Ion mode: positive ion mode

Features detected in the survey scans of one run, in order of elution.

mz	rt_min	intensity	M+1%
219.134	1.99	2.8e1	-
229.152	2.00	4.4e1	-
128.954	2.00	3.9e1	-
116.070	2.02	4.4e1	-
780.302	2.02	3.3e1	-
385.255	2.04	2.2e1	-
186.082	2.07	1.9e1	-
241.156	2.08	3.4e1	-
113.966	2.10	3.8e1	-
145.928	2.10	2.1e1	-
334.165	2.11	6.2e1	-
184.060	2.11	3.7e1	-
113.963	2.14	5.1e1	-
153.018	2.14	3.0e1	-
114.972	2.15	1.5e1	-
203.143	2.16	2.1e1	-
221.092	2.20	2.5e1	-
113.966	2.21	5.6e1	-
114.074	2.22	1.6e1	-
141.957	2.22	4.5e1	-
150.057	2.22	2.5e1	-
128.954	2.24	4.0e1	-
203.139	2.26	5.3e1	-
160.076	2.26	4.2e1	-
275.112	2.26	2.1e1	-
335.134	2.27	6.1e1	-
296.128	2.27	2.7e1	-
151.093	2.27	1.9e1	-
140.045	2.31	2.6e1	-
141.057	2.31	2.1e1	-
109.029	2.31	1.4e1	-
189.120	2.32	5.8e1	-
203.056	2.36	2.1e1	-
130.967	2.37	5.6e1	-
179.050	2.37	4.3e1	-
314.182	2.37	2.2e1	-
145.935	2.38	1.9e1	-
217.157	2.39	5.2e1	-
215.143	2.39	2.2e1	-
215.136	2.40	2.5e1	-
162.019	2.40	1.8e1	-
121.086	2.42	2.6e1	-
171.027	2.43	1.8e1	-
169.049	2.44	6.1e1	-
111.984	2.44	1.4e1	-
138.053	2.46	2.2e1	-
114.970	2.47	1.5e1	-
113.964	2.48	5.4e1	-
116.075	2.49	1.7e1	-
279.102	2.51	3.9e1	-
168.087	2.54	2.2e1	-
103.054	2.55	6.3e1	-
166.398	2.55	6.1e1	-
534.218	2.55	3.0e1	-
149.058	2.55	7.5e1	-
107.052	2.55	3.2e1	-
111.018	2.57	2.4e1	-
171.032	2.57	2.0e1	-
379.157	2.59	3.7e1	-
434.153	2.59	3.3e1	-
195.121	2.59	1.8e1	-
348.172	2.60	2.2e1	-
113.967	2.60	4.9e1	-
745.370	2.60	2.1e1	-
128.953	2.61	5.5e1	-
434.167	2.61	3.2e1	-
368.098	2.62	7.0e1	-
332.178	2.62	1.7e1	-
113.963	2.63	4.5e1	-
308.096	2.64	2.9e1	17
155.033	2.65	5.8e1	-
169.047	2.65	2.8e1	-
132.099	2.65	1.5e1	-
203.138	2.65	6.3e1	-
137.021	2.65	3.8e1	-
171.068	2.66	3.8e1	-
195.122	2.66	3.5e1	-
158.006	2.68	1.4e1	-
141.960	2.71	4.3e1	-
128.951	2.72	5.1e1	-
182.978	2.73	1.5e1	-
279.136	2.74	4.1e1	-
111.984	2.75	2.0e1	-
177.050	2.75	2.0e1	-
246.144	2.76	3.0e1	-
112.962	2.76	1.4e1	-
308.089	2.77	2.9e1	-
159.030	2.77	2.4e1	-
404.148	2.78	5.9e1	34
130.968	2.81	6.4e1	-
233.150	2.84	6.0e1	-
132.101	2.85	2.4e1	-
130.964	2.87	4.8e1	-
189.122	2.87	4.1e1	-
179.123	2.91	2.3e1	-
135.102	2.93	5.9e1	-
332.216	2.95	2.0e1	-
114.970	2.95	1.4e1	-
235.058	2.98	2.2e1	-
158.008	3.08	1.4e1	-
231.172	3.09	5.7e1	-
450.162	3.09	2.3e1	-
141.960	3.09	4.7e1	-
253.121	3.09	3.4e1	-
434.166	3.09	2.1e1	-
295.156	3.09	1.3e1	-
229.155	3.10	7.8e1	-
130.967	3.12	6.5e1	-
459.208	3.15	1.6e1	-
186.955	3.17	3.0e1	-
145.930	3.17	1.6e1	-
141.958	3.18	4.3e1	-
111.984	3.19	2.3e1	-
130.059	3.19	1.4e1	-
206.102	3.20	6.9e1	-
146.060	3.20	5.0e1	-
192.063	3.20	3.4e1	-
249.077	3.22	5.1e1	-
420.142	3.22	2.4e1	-
304.190	3.22	1.7e1	-
231.070	3.23	2.3e1	-
442.023	3.23	2.1e1	-
427.072	3.23	2.1e1	-
599.156	3.25	2.1e1	-
302.123	3.25	2.0e1	-
115.075	3.25	1.9e1	-
141.962	3.26	3.7e1	-
482.132	3.27	2.2e1	-
186.959	3.28	3.4e1	-
186.954	3.31	3.4e1	-
222.115	3.31	3.4e1	-
419.117	3.32	5.3e1	-
169.055	3.33	1.9e1	-
117.938	3.33	1.8e1	-
265.154	3.34	5.3e1	-
758.213	3.35	3.6e1	-
111.020	3.36	3.1e1	-
141.960	3.42	4.3e1	-
339.104	3.42	1.9e1	-
147.049	3.43	3.5e1	-
145.932	3.43	1.6e1	-
114.972	3.44	1.5e1	-
115.965	3.45	1.8e1	-
787.225	3.47	5.6e1	-
316.225	3.48	2.0e1	-
111.019	3.48	3.2e1	-
583.169	3.50	5.3e1	-
111.986	3.50	1.4e1	-
186.955	3.51	2.8e1	-
128.952	3.53	5.3e1	-
279.142	3.55	6.1e1	-
117.090	3.55	5.2e1	-
457.115	3.55	4.7e1	-
163.098	3.55	3.6e1	-
112.957	3.56	1.6e1	-
458.109	3.56	1.5e1	-
162.020	3.56	1.3e1	-
147.047	3.59	2.8e1	-
607.599	3.60	6.1e1	-
1215.211	3.60	6.0e1	-
585.153	3.60	3.6e1	-
338.548	3.60	1.9e1	-
680.059	3.61	4.4e1	-
436.179	3.61	3.3e1	-
681.067	3.61	3.1e1	-
427.158	3.61	2.2e1	-
579.130	3.62	6.5e1	-
159.963	3.62	1.6e1	-
727.210	3.66	6.4e1	-
728.200	3.66	2.9e1	-
467.119	3.67	5.6e1	-
141.959	3.67	3.9e1	-
565.158	3.67	1.8e1	-
147.046	3.70	4.6e1	-
112.016	3.72	1.4e1	-
113.965	3.73	6.4e1	-
743.202	3.73	4.5e1	-
128.952	3.76	5.0e1	-
186.959	3.76	3.1e1	-
265.154	3.77	6.0e1	31
112.960	3.77	1.7e1	-
110.018	3.77	1.4e1	-
666.100	3.78	1.9e1	-
607.601	3.80	4.9e1	112
681.073	3.80	3.8e1	-
675.097	3.80	2.0e1	-
318.208	3.80	1.6e1	-
318.032	3.80	2.3e1	-
177.056	3.80	2.0e1	-
600.113	3.80	1.7e1	-
1163.308	3.81	3.0e1	-
207.067	3.81	2.0e1	-
634.064	3.85	7.7e1	-
608.109	3.86	6.4e1	-
1214.216	3.86	5.3e1	-
406.169	3.86	4.2e1	-
604.118	3.86	2.8e1	-
584.362	3.86	2.7e1	-
318.042	3.86	2.4e1	-
1201.241	3.87	2.0e1	-
461.108	3.87	1.7e1	-
1710.439	3.88	4.6e1	-
1167.266	3.88	2.8e1	-
601.100	3.88	1.8e1	-
1151.267	3.89	4.2e1	-
1185.236	3.89	3.1e1	-
445.112	3.89	2.8e1	-
330.556	3.90	1.9e1	-
458.221	3.91	6.1e1	-
757.182	3.91	3.2e1	-
667.095	3.91	4.5e1	-
609.150	3.92	7.2e1	-
635.136	3.93	2.2e1	-
516.149	3.94	4.3e1	-
649.108	3.94	2.4e1	-
186.955	3.96	3.0e1	-
141.960	3.97	4.2e1	-
130.967	3.98	4.2e1	-
175.145	3.99	4.3e1	-
1062.070	4.01	3.8e1	-
263.143	4.01	1.6e1	-
449.017	4.01	1.6e1	-
610.262	4.02	3.0e1	-
227.171	4.02	2.1e1	-
442.132	4.03	3.9e1	-
155.069	4.03	1.9e1	-
272.109	4.04	7.7e1	-
141.957	4.05	3.6e1	-
1151.285	4.06	3.8e1	-
659.090	4.06	2.2e1	-
708.068	4.06	1.8e1	-
618.054	4.07	5.0e1	-
956.123	4.08	7.3e1	93
1295.197	4.08	5.3e1	-
143.963	4.08	1.4e1	-
293.065	4.09	4.9e1	-
481.979	4.09	3.0e1	-
640.285	4.09	1.5e1	-
431.099	4.12	6.0e1	-
448.095	4.13	7.5e1	-
159.101	4.14	4.4e1	-
592.108	4.15	7.2e1	-
664.072	4.16	7.1e1	50
1184.233	4.16	5.3e1	-
603.109	4.16	3.3e1	36
141.963	4.16	2.8e1	-
659.094	4.16	2.4e1	-
1167.254	4.16	1.9e1	-
1132.299	4.16	1.6e1	-
1151.265	4.17	6.7e1	-
592.623	4.17	4.6e1	101
567.338	4.17	4.5e1	-
1186.237	4.17	2.6e1	-
618.556	4.17	1.9e1	-
330.547	4.18	2.0e1	-
700.393	4.19	1.5e1	-
181.047	4.19	6.1e1	-
130.965	4.19	4.8e1	-
159.100	4.19	4.1e1	-
375.124	4.21	2.2e1	-
598.178	4.21	1.4e1	-
757.222	4.22	3.8e1	-
179.052	4.22	1.7e1	-
158.000	4.24	1.3e1	-
237.191	4.24	4.9e1	-
130.967	4.25	5.9e1	-
634.126	4.27	1.8e1	-
1247.238	4.28	2.1e1	-
552.315	4.29	7.1e1	-
1189.326	4.29	5.9e1	-
1784.475	4.29	5.0e1	-
1212.297	4.29	5.0e1	-
1837.406	4.29	4.8e1	-
651.096	4.29	4.2e1	-
1227.284	4.29	2.1e1	-
599.747	4.29	2.0e1	-
633.113	4.30	4.2e1	-
598.712	4.30	2.7e1	-
636.236	4.30	2.4e1	-
618.150	4.30	5.3e1	-
633.125	4.30	3.6e1	-
186.961	4.31	3.2e1	-
567.172	4.31	1.8e1	-
339.082	4.33	6.7e1	-
579.158	4.35	2.7e1	-
186.954	4.35	3.4e1	-
113.964	4.36	6.6e1	-
611.148	4.36	4.3e1	-
110.016	4.36	1.4e1	-
145.932	4.36	1.4e1	-
111.018	4.37	3.5e1	-
593.147	4.37	3.2e1	-
105.034	4.38	6.0e1	-
664.087	4.38	2.6e1	-
197.082	4.39	6.5e1	-
141.958	4.39	4.6e1	-
811.124	4.40	7.4e1	-
756.193	4.40	7.0e1	-
235.184	4.40	4.4e1	-
365.145	4.40	1.4e1	-
1434.299	4.41	2.9e1	-
772.206	4.41	2.7e1	-
1513.407	4.41	1.6e1	-
626.755	4.41	6.0e1	-
484.246	4.41	4.0e1	-
842.129	4.41	2.3e1	-
840.121	4.42	4.2e1	-
843.117	4.42	2.2e1	-
1303.271	4.43	6.3e1	-
820.184	4.43	3.1e1	-
559.053	4.43	3.0e1	-
682.172	4.43	2.5e1	-
111.985	4.43	1.5e1	-
804.437	4.45	1.9e1	-
581.189	4.46	2.3e1	-
248.967	4.46	1.7e1	-
115.967	4.46	1.6e1	-
593.157	4.47	2.4e1	-
611.167	4.48	4.5e1	-
737.088	4.48	3.1e1	-
249.114	4.48	3.0e1	-
737.412	4.48	2.6e1	-
155.032	4.48	2.3e1	-
235.176	4.48	1.7e1	-
580.178	4.49	3.2e1	-
771.214	4.50	4.8e1	-
111.018	4.50	4.1e1	-
127.039	4.51	1.3e1	-
100.511	4.51	1.3e1	-
801.217	4.52	5.1e1	-
514.902	4.52	3.0e1	-
577.151	4.52	4.4e1	-
682.142	4.52	4.3e1	-
715.135	4.53	6.5e1	-
699.138	4.53	1.9e1	-
279.169	4.54	7.5e1	-
309.060	4.54	6.0e1	-
577.160	4.55	6.3e1	-
114.971	4.56	1.4e1	-
112.017	4.58	2.1e1	-
111.018	4.59	4.3e1	-
141.959	4.61	4.2e1	-
145.928	4.61	1.3e1	-
117.932	4.61	1.3e1	-
111.980	4.62	2.1e1	-
163.131	4.63	5.3e1	-
348.163	4.63	3.2e1	-
193.083	4.63	2.3e1	-
115.962	4.63	1.5e1	-
369.118	4.64	3.4e1	-
437.997	4.64	2.6e1	-
607.165	4.64	2.4e1	-
128.952	4.65	5.4e1	-
137.058	4.65	4.6e1	-
625.181	4.65	3.6e1	-
554.220	4.65	2.5e1	-
233.079	4.65	2.3e1	-
359.139	4.65	2.1e1	-
559.159	4.66	2.2e1	-
285.130	4.66	1.7e1	-
112.012	4.66	1.4e1	-
609.183	4.67	4.5e1	-
313.144	4.68	2.9e1	-
540.241	4.69	4.7e1	-
557.162	4.73	4.4e1	-
169.974	4.73	1.4e1	-
448.104	4.74	3.2e1	-
186.956	4.76	4.1e1	-
337.055	4.77	2.0e1	-
111.986	4.79	2.0e1	-
113.964	4.79	6.5e1	-
128.951	4.79	5.5e1	-
596.168	4.81	4.3e1	-
758.030	4.82	1.5e1	-
115.967	4.83	1.8e1	-
147.045	4.85	6.4e1	-
797.138	4.85	3.4e1	-
678.080	4.85	2.7e1	-
398.065	4.85	2.1e1	-
177.056	4.86	6.4e1	-
1263.337	4.86	4.6e1	82
1541.421	4.87	6.9e1	94
782.659	4.87	3.7e1	-
1512.385	4.87	2.8e1	-
813.175	4.87	1.9e1	-
1533.397	4.87	1.8e1	-
1564.343	4.88	5.7e1	102
1595.349	4.88	5.7e1	55
798.153	4.88	4.7e1	-
797.669	4.88	4.6e1	112
809.149	4.88	3.5e1	-
1513.412	4.88	3.1e1	-
785.194	4.88	3.0e1	-
1597.310	4.88	2.5e1	-
770.209	4.89	7.7e1	-
648.078	4.89	5.0e1	-
413.068	4.89	4.7e1	-
111.980	4.89	1.6e1	-
413.061	4.90	4.1e1	57
509.127	4.91	7.6e1	-
